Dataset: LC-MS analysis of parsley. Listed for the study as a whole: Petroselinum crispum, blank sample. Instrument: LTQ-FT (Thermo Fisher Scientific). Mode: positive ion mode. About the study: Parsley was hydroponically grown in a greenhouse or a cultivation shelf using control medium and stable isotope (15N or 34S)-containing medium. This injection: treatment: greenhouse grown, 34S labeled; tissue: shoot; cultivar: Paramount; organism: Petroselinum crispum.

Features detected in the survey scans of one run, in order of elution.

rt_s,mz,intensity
2753,552.5333,3.8e4
2755,581.5821,5.2e4
2755,526.1948,4.7e4
2755,581.5896,4.3e4
2755,613.8910,4.2e4
2755,690.6299,3.7e4
2755,480.4406,3.4e4
2755,736.6705,3.3e4
2755,552.5037,3.2e4
2755,552.5110,2.9e4
2755,1104.9836,2.7e4
2755,442.0064,2.3e4
2755,565.1063,2.3e4
2755,789.2878,2.3e4
2756,113.0333,3.9e4
2756,1105.0299,2.8e4
2756,850.0340,2.7e4
2758,589.1932,1.1e5
2758,566.1734,6.7e4
2758,613.8985,3.4e4
2758,480.4468,3.2e4
2760,561.1759,3.6e4
2760,569.1905,3.0e4
2762,415.1607,6.2e4
2762,1129.1899,4.5e4
2764,671.2567,6.6e4
2764,613.9195,5.0e4
2764,650.0310,4.6e4
2764,526.2180,4.4e4
2764,736.6936,4.1e4
2764,690.6518,3.2e4
2764,480.4621,3.0e4
2764,1381.2562,2.8e4
2768,1130.1960,2.9e4
2770,482.2606,3.8e4
2770,183.0864,2.7e4
2772,581.6234,3.8e4
2772,526.2318,3.8e4
2772,650.0485,3.4e4
2772,484.2762,3.3e4
2772,480.4736,2.7e4
2772,552.5430,2.6e4
2774,371.2068,6.2e4
2774,484.2398,5.4e4
2774,475.2182,4.3e4
2774,480.4524,2.7e4
2776,681.1682,3.2e4
2778,725.1579,3.3e4
2780,611.2346,8.2e4
2780,873.2115,6.8e4
2780,609.2191,4.3e4
2780,903.2226,3.1e4
2781,474.2916,3.9e4
2781,628.2618,3.1e4
2781,183.0865,2.8e4
2783,783.2004,7.1e4
2783,661.3480,2.7e4
2784,411.1292,6.4e4
2784,803.2415,3.8e4
2784,874.3008,3.6e4
2784,506.2243,2.9e4
2784,677.1944,2.5e4
2786,467.2859,5.6e4
2786,462.2340,4.4e4
2786,503.1919,3.6e4
2786,857.2738,3.2e4
2786,436.2183,2.7e4
2788,599.3052,4.2e4
2788,503.3224,2.3e4
2789,497.2188,8.1e4
2789,578.3447,2.3e4
2791,504.3209,9.8e4
2791,695.2945,5.8e4
2791,459.2629,5.6e4
2791,1023.3012,5.4e4
2791,526.2234,3.8e4
2791,481.2451,3.7e4
2791,463.1242,3.6e4
2791,690.6604,3.4e4
2791,606.4073,3.1e4
2791,531.3022,2.9e4
2791,480.4658,2.7e4
2791,883.2540,2.6e4
2793,635.2727,3.3e4
2793,595.1313,2.5e4
2793,613.9366,2.5e4
2795,650.0518,2.6e4
2795,307.1025,2.5e4
2795,1189.2577,2.4e4
2797,596.1535,4.7e4
2799,562.2142,9.1e4
2799,545.1878,3.1e4
2801,1065.3125,3.1e4
2801,699.3814,2.7e4
2801,736.7104,2.3e4
2803,589.1926,6.4e4
2803,612.2510,4.1e4
2803,430.1349,4.0e4
2803,581.5959,3.3e4
2803,650.0148,2.7e4
2803,933.2322,2.5e4
2803,613.9001,2.4e4
2805,307.1026,8.0e4
2805,903.2222,3.7e4
2805,624.2299,2.9e4
2809,398.2177,8.2e4
2809,770.4579,5.3e4
2811,813.2100,9.7e4
2811,845.4402,4.8e4
2811,862.4669,3.3e4
2813,1261.3133,4.1e4
2813,388.1607,2.3e4
2814,508.2396,4.1e4
2814,581.6288,2.9e4
2814,1291.3261,2.3e4
2819,467.2859,2.5e4
2821,596.1856,2.5e4
2823,1189.2561,7.5e4
2823,538.3596,3.0e4
2823,1189.1983,2.6e4
2823,613.9398,2.5e4
2823,503.3224,2.3e4
2824,581.6058,3.8e4
2824,526.2139,3.7e4
2824,613.9148,3.2e4
2824,480.4603,2.7e4
2826,552.5263,2.4e4
2826,736.6904,2.4e4
2828,605.3758,1.0e5
2828,526.2067,3.7e4
2828,613.9054,2.9e4
2828,480.4526,2.9e4
2828,436.2183,2.6e4
2828,1381.2556,2.3e4
2830,486.2818,6.6e4
2830,643.3316,2.5e4
2832,523.3488,3.9e4
2832,594.2772,3.6e4
2832,518.3182,2.7e4
2834,434.2026,5.7e4
2834,498.2555,5.0e4
2834,581.5897,2.8e4
2834,650.0122,2.7e4
2834,632.2563,2.5e4
2836,541.2451,9.8e4
2836,548.3472,7.8e4
2836,525.2711,3.0e4
2836,449.1086,2.7e4
2837,339.0926,4.3e4
2837,523.3157,2.4e4
2839,510.2553,1.1e5
2839,535.1092,9.2e4
2839,650.0345,3.5e4
2839,613.9299,3.4e4
2839,1381.2880,2.3e4
2841,526.2362,3.2e4
2841,415.1716,3.2e4
2841,480.4680,2.8e4
2841,690.6725,2.7e4
2841,783.2001,2.7e4
2843,1245.3188,5.8e4
2843,492.2447,4.4e4
2843,526.2291,3.7e4
2843,650.0461,3.5e4
2843,552.5432,2.4e4
2845,784.4379,8.1e4
2845,1051.2598,4.5e4
2845,1215.3083,3.8e4
2845,480.4764,2.3e4
2847,477.1399,3.0e4
2849,476.2496,4.9e4
2849,581.6085,3.6e4
2849,613.9192,2.8e4
2851,663.2675,4.0e4
2851,581.6297,3.2e4
2851,566.3181,2.6e4
2853,436.2183,3.5e4
2853,519.1142,2.4e4
2855,793.2567,2.3e4
2857,479.1191,6.3e4
2857,593.2816,4.7e4
2857,592.2248,2.8e4
2859,460.2183,2.6e4
2861,451.0875,6.5e4
2861,697.1623,5.4e4
2861,525.3641,5.1e4
2861,468.1143,2.7e4
2861,550.3232,2.7e4
2863,997.3207,4.9e4
2863,823.2671,4.5e4
2863,476.2891,2.7e4
2864,375.1553,4.4e4
2864,342.2307,3.9e4
2864,459.1501,3.8e4
2866,649.4015,3.6e4
2866,523.3486,2.9e4
2870,526.2300,3.3e4
2870,650.0427,3.1e4
2871,865.2211,9.5e4
2871,1083.2656,4.4e4
2871,399.1653,3.1e4
2871,581.5949,2.6e4
2873,434.2026,1.2e5
2873,737.2308,1.1e5
2873,581.6018,3.6e4
2873,526.2102,3.4e4
2873,650.0214,3.1e4
2873,828.4642,2.9e4
2873,480.4527,2.3e4
2873,592.3554,2.3e4
2873,552.5225,2.3e4
2875,585.2713,1.1e5
2875,592.3736,6.1e4
2875,677.2835,3.9e4
2875,569.2974,2.9e4
2875,567.3421,2.3e4
2877,464.2498,6.1e4
2877,636.3817,5.7e4
2877,432.1869,2.3e4
2879,681.1678,9.4e4
2879,526.1991,3.6e4
2879,613.8946,3.1e4
2879,578.2095,2.6e4
2879,736.6691,2.4e4
2879,552.5087,2.3e4
2881,486.2554,1.1e5
2881,507.1870,5.9e4
2881,723.1423,5.2e4
2881,542.2244,4.9e4
2881,339.0927,3.5e4
2881,480.4582,2.7e4
2881,552.5311,2.6e4
2881,492.2448,2.5e4
2883,436.2185,3.5e4
2883,1119.3799,2.8e4
2885,654.1756,1.2e5
2885,521.1300,9.1e4
2885,526.2304,3.6e4
2885,480.4710,2.8e4
2887,690.6784,3.8e4
2887,736.7221,3.5e4
2887,462.2341,3.0e4
2889,650.0483,4.7e4
2889,613.9354,4.3e4
2889,183.0865,2.8e4
2889,502.3141,2.3e4
2892,526.2212,9.1e4
2892,690.6597,6.0e4
2892,480.4650,5.9e4
2892,442.0285,4.7e4
2892,409.2861,3.3e4
2894,581.6093,9.8e4
2894,646.2159,8.4e4
2894,650.0303,8.0e4
2894,613.9180,7.8e4
2894,552.5290,6.3e4
2894,736.6985,5.9e4
2894,690.6529,5.7e4
2894,1381.2601,5.3e4
2894,1105.0241,4.1e4
2894,850.0320,3.9e4
2894,381.0600,3.8e4
2894,789.3172,3.2e4
2894,356.4729,3.2e4
2894,920.8614,2.9e4
2894,409.2792,2.9e4
2894,334.8625,2.8e4
2894,651.2749,2.7e4
2894,1004.5726,2.6e4
2894,650.9749,2.3e4
2895,526.2067,6.5e4
2895,661.2313,6.0e4
2895,650.0158,5.3e4
2895,651.2289,4.9e4
2895,442.0237,3.8e4
2895,651.2545,3.8e4
2895,334.8677,3.4e4
2895,381.0540,3.1e4
2895,502.2983,2.7e4
2895,650.9627,2.7e4
2895,651.0503,2.5e4
2895,651.2955,2.4e4
2897,130.2341,1.1e5
2897,581.5947,6.2e4
2897,654.3123,6.0e4
2897,648.0262,5.6e4
2897,641.3510,5.1e4
2897,661.2601,4.9e4
2897,736.6823,4.2e4
2897,650.1533,4.1e4
2897,646.2034,3.9e4
2897,325.8332,3.4e4
2897,334.8720,3.4e4
2897,271.0604,3.3e4
2897,381.0480,2.6e4
2897,502.2894,2.6e4
2899,661.2108,1.1e5
2899,641.3973,1.1e5
2899,641.4319,1.0e5
2899,581.6299,7.3e4
2899,526.2281,6.5e4
2899,613.9420,5.4e4
2899,651.2186,5.2e4
2899,651.2341,4.8e4
2899,651.0856,4.5e4
2899,552.5489,4.1e4
2899,641.3593,4.0e4
2899,356.4770,3.8e4
2899,651.0685,3.7e4
2899,652.1878,3.5e4
2899,651.0618,3.1e4
2899,651.2698,3.1e4
2899,651.0447,3.0e4
2899,651.3056,2.6e4
2899,650.9850,2.4e4
2899,651.0349,2.4e4
2899,655.1061,2.3e4
2901,656.1657,9.9e4
2901,581.6208,8.9e4
2901,650.0446,7.8e4
2901,690.6710,5.9e4
2901,613.9227,5.8e4
2901,656.1810,4.8e4
2901,661.2706,4.1e4
2901,661.2811,3.5e4
2901,519.1147,3.5e4
2901,651.0290,2.8e4
2901,130.4351,2.8e4
2901,666.4300,2.7e4
2901,651.0397,2.5e4
2901,652.2051,2.4e4
2903,646.2250,1.1e5
2903,661.1796,9.4e4
2903,646.2666,8.3e4
2903,651.2238,5.1e4
2903,480.4500,5.1e4
2903,552.5164,4.9e4
2903,647.2367,4.2e4
2903,690.6402,3.9e4
2903,442.0130,3.6e4
2903,651.2443,3.5e4
2903,409.2715,3.2e4
2903,650.9564,2.4e4
2905,661.2193,1.0e5
2905,641.3892,9.5e4
2905,661.2387,7.5e4
2905,641.3715,6.6e4
2905,650.0009,6.5e4
2905,613.8892,5.6e4
2905,690.6271,5.1e4
2905,552.5046,4.7e4
2905,649.9850,4.1e4
2905,442.0058,3.6e4
2905,526.1787,2.9e4
2905,409.2653,2.8e4
2905,480.4262,2.5e4
2905,334.8587,2.3e4
2905,920.8241,2.3e4
2906,581.5793,7.6e4
2906,1381.2091,4.6e4
2906,661.2518,4.2e4
2906,849.9952,3.4e4
2906,1104.9821,3.4e4
2906,356.4565,2.8e4
2906,356.4618,2.6e4
2906,381.0439,2.6e4
2908,641.4129,9.2e4
2908,661.2006,8.9e4
2908,641.4493,8.8e4
2908,650.0251,5.8e4
2908,523.3490,4.4e4
2908,552.5235,3.6e4
2908,647.2475,3.3e4
2908,789.3068,2.5e4
2910,462.2347,7.2e4
2910,613.9138,5.0e4
2910,480.4546,3.6e4
2912,463.1249,8.4e4
2912,526.1988,7.0e4
2912,581.5851,6.9e4
2912,650.0059,6.7e4
2912,613.8948,6.0e4
2912,736.6704,4.6e4
2912,502.2816,2.7e4
2913,636.4011,8.5e4
2913,523.3493,4.5e4
2913,652.3935,3.4e4
2913,680.4094,3.3e4
2913,629.2991,2.8e4
2913,1004.5406,2.7e4
2915,552.5060,2.9e4
2917,613.9046,4.9e4
2917,787.3626,3.6e4
2917,183.0865,2.8e4
2917,850.0125,2.6e4
2917,519.1148,2.4e4
2919,736.7018,2.4e4
2923,548.2353,1.1e5
2923,650.0417,3.8e4
2923,642.2198,3.1e4
